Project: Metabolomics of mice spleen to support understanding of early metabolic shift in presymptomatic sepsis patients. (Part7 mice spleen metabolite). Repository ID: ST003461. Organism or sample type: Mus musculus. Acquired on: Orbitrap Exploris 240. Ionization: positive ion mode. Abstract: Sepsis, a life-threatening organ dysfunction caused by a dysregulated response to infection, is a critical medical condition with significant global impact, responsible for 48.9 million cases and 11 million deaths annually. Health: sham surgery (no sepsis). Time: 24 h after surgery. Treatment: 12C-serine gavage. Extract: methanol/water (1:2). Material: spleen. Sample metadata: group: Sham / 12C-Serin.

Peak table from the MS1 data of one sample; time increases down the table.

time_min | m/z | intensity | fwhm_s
5.39 | 734.030 | 2.2e5 | 4
5.39 | 733.628 | 1.7e5 | 5
5.40 | 411.224 | 8.8e5 | 3
5.40 | 490.786 | 7.7e5 | 3
5.40 | 359.265 | 6.7e5 | 3
5.40 | 517.262 | 4.8e5 | 3
5.40 | 455.262 | 3.6e5 | 3
5.40 | 584.297 | 2.7e5 | 3
5.40 | 733.829 | 2.6e5 | 3
5.40 | 683.876 | 1.8e5 | 4
5.41 | 485.359 | 4.4e5 | 3
5.42 | 282.142 | 8.1e5 | 3
5.42 | 278.117 | 6.0e5 | 3
5.42 | 345.250 | 4.0e5 | 3
5.42 | 144.065 | 2.5e5 | 3
5.42 | 161.092 | 2.0e5 | 4
5.42 | 343.198 | 1.9e5 | 3
5.44 | 706.623 | 8.7e5 | 3
5.44 | 706.423 | 7.3e5 | 3
5.44 | 706.824 | 5.5e5 | 3
5.44 | 732.228 | 5.2e5 | 3
5.44 | 732.428 | 3.8e5 | 3
5.44 | 706.223 | 3.7e5 | 3
5.44 | 225.087 | 3.4e5 | 3
5.44 | 388.255 | 2.9e5 | 3
5.44 | 819.980 | 2.9e5 | 3
5.44 | 707.026 | 2.7e5 | 3
5.44 | 337.080 | 2.5e5 | 3
5.44 | 393.250 | 2.3e5 | 3
5.44 | 882.776 | 2.3e5 | 3
5.44 | 656.186 | 2.0e5 | 3
5.44 | 588.853 | 1.9e5 | 3
5.44 | 488.733 | 1.8e5 | 3
5.44 | 656.789 | 1.7e5 | 3
5.44 | 696.214 | 1.6e5 | 3
5.45 | 462.756 | 1.2e6 | 3
5.45 | 274.091 | 6.6e5 | 3
5.45 | 546.987 | 5.8e5 | 3
5.45 | 253.107 | 5.7e5 | 4
5.45 | 820.482 | 5.2e5 | 3
5.45 | 732.027 | 5.2e5 | 3
5.45 | 391.201 | 4.7e5 | 3
5.45 | 241.118 | 4.5e5 | 3
5.45 | 349.659 | 4.3e5 | 3
5.45 | 298.115 | 4.2e5 | 3
5.45 | 820.231 | 4.0e5 | 3
5.45 | 495.286 | 3.9e5 | 3
5.45 | 656.587 | 3.8e5 | 3
5.45 | 656.387 | 3.2e5 | 3
5.45 | 731.827 | 3.0e5 | 3
5.45 | 296.116 | 2.3e5 | 3
5.45 | 728.233 | 2.1e5 | 3
5.45 | 318.202 | 2.0e5 | 4
5.45 | 186.056 | 2.0e5 | 3
5.45 | 732.628 | 2.0e5 | 3
5.45 | 137.059 | 1.7e5 | 3
5.46 | 338.171 | 1.0e6 | 3
5.46 | 465.292 | 9.5e5 | 3
5.46 | 360.701 | 9.0e5 | 3
5.46 | 467.259 | 3.0e5 | 3
5.46 | 727.833 | 2.4e5 | 3
5.46 | 728.032 | 2.1e5 | 3
5.46 | 606.694 | 1.9e5 | 3
5.47 | 247.129 | 1.7e6 | 3
5.47 | 361.199 | 1.1e6 | 3
5.47 | 288.203 | 7.4e5 | 3
5.47 | 493.644 | 7.1e5 | 3
5.47 | 620.011 | 2.8e5 | 3
5.47 | 512.651 | 2.3e5 | 3
5.47 | 606.862 | 2.1e5 | 4
5.47 | 369.545 | 1.7e5 | 3
5.47 | 553.815 | 1.6e5 | 4
5.48 | 340.198 | 3.9e5 | 3
5.48 | 716.823 | 1.6e5 | 4
5.49 | 406.567 | 6.3e5 | 3
5.49 | 418.266 | 3.7e5 | 4
5.49 | 356.235 | 2.5e5 | 3
5.49 | 342.159 | 2.5e5 | 3
5.49 | 401.287 | 2.3e5 | 3
5.49 | 716.423 | 2.1e5 | 5
5.49 | 716.623 | 2.0e5 | 5
5.49 | 239.149 | 1.9e5 | 4
5.50 | 320.175 | 1.2e6 | 3
5.50 | 389.690 | 8.9e5 | 3
5.50 | 472.949 | 8.5e5 | 3
5.50 | 252.159 | 7.5e5 | 5
5.50 | 373.706 | 6.6e5 | 3
5.50 | 310.140 | 6.3e5 | 3
5.50 | 775.068 | 5.9e5 | 3
5.50 | 708.920 | 5.2e5 | 3
5.50 | 199.144 | 4.8e5 | 3
5.50 | 609.347 | 4.6e5 | 3
5.50 | 310.174 | 4.4e5 | 3
5.50 | 581.803 | 4.2e5 | 3
5.50 | 612.304 | 4.1e5 | 3
5.50 | 497.526 | 3.5e5 | 3
5.50 | 581.553 | 3.1e5 | 3
5.50 | 497.275 | 2.9e5 | 3
5.50 | 662.697 | 2.7e5 | 3
5.50 | 497.794 | 2.4e5 | 4
